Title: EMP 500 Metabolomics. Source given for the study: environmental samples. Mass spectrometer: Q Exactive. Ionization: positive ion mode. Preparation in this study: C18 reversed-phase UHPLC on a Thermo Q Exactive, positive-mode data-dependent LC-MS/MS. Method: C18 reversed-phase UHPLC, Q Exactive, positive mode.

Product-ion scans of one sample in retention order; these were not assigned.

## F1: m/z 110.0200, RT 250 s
strong (>30%): 87.004
medium (5-30%): 96.009 77.999 88.004
weak (<5%): 86.007 97.010 72.937 90.948

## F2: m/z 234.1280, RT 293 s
strong (>30%): 234.128
medium (5-30%): 57.070 177.128
weak (<5%): 121.065 178.131 220.113 135.080 163.112 217.159 191.143 149.096 216.175 58.074 179.107 88.022 71.086 192.174 95.086 73.029 193.930

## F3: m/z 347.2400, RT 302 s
strong (>30%): 347.242
medium (5-30%): 174.092 159.117 145.101
weak (<5%): 304.263 119.085 297.257 95.086 173.133 160.076 131.085 176.107 81.070 105.070 59.061 147.117 162.091 171.117 187.148 133.101 148.076 305.265 188.108 202.123 190.123 109.102 157.102 83.086 69.070 242.155 214.124 97.101 185.133 201.165 123.117 228.139

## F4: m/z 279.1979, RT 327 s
strong (>30%): 279.199 250.159 264.174 236.143
medium (5-30%): 222.128 80.948 149.023 251.163 208.112 237.148 196.112
weak (<5%): 223.133 265.179 184.890 263.165 210.128 224.144 238.160 209.120 57.070 194.097 249.147

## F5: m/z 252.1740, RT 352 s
strong (>30%): 252.175
medium (5-30%): 224.092 184.890 150.103 80.948 196.060 210.127 59.050

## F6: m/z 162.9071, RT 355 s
strong (>30%): 139.027 121.016
medium (5-30%): 122.071 69.070 140.082 98.000 122.084
weak (<5%): 121.076 162.906 122.020 70.074 135.091 122.000 57.070 146.071 135.979 149.834 145.076 81.045 136.087 146.096 70.972 94.065

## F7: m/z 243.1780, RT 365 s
strong (>30%): 243.178
medium (5-30%): 83.086 109.101 203.146 91.021 95.085 184.889 81.070 123.117 77.006 162.066 94.980
weak (<5%): 69.070 201.129 118.138 57.070 56.923 50.015

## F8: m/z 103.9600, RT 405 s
strong (>30%): 60.045 61.040
medium (5-30%): 62.929

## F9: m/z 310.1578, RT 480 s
strong (>30%): 310.159
medium (5-30%): 82.945 184.890
weak (<5%): 80.948 59.987 63.087

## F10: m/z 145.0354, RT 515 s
strong (>30%): 84.960 122.019
medium (5-30%): 102.970 121.966 120.981
weak (<5%): 100.112 97.008 56.965 99.044 62.930 118.968 85.963 103.956 116.972

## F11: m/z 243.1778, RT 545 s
strong (>30%): 243.178
medium (5-30%): 220.906 95.086 74.931 238.864 83.086 109.101 175.015 139.818 77.006

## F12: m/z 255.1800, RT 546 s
strong (>30%): 255.178 84.960 232.928 232.879
medium (5-30%): 250.889 213.922 250.938 204.933 176.938 237.909 87.044 158.928 214.919 109.101 102.970 248.724 70.884

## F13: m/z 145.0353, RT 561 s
strong (>30%): 84.960 122.019
medium (5-30%): 102.970 120.981 99.044
weak (<5%): 121.966 100.112 56.965 97.008 127.039 85.963 71.049
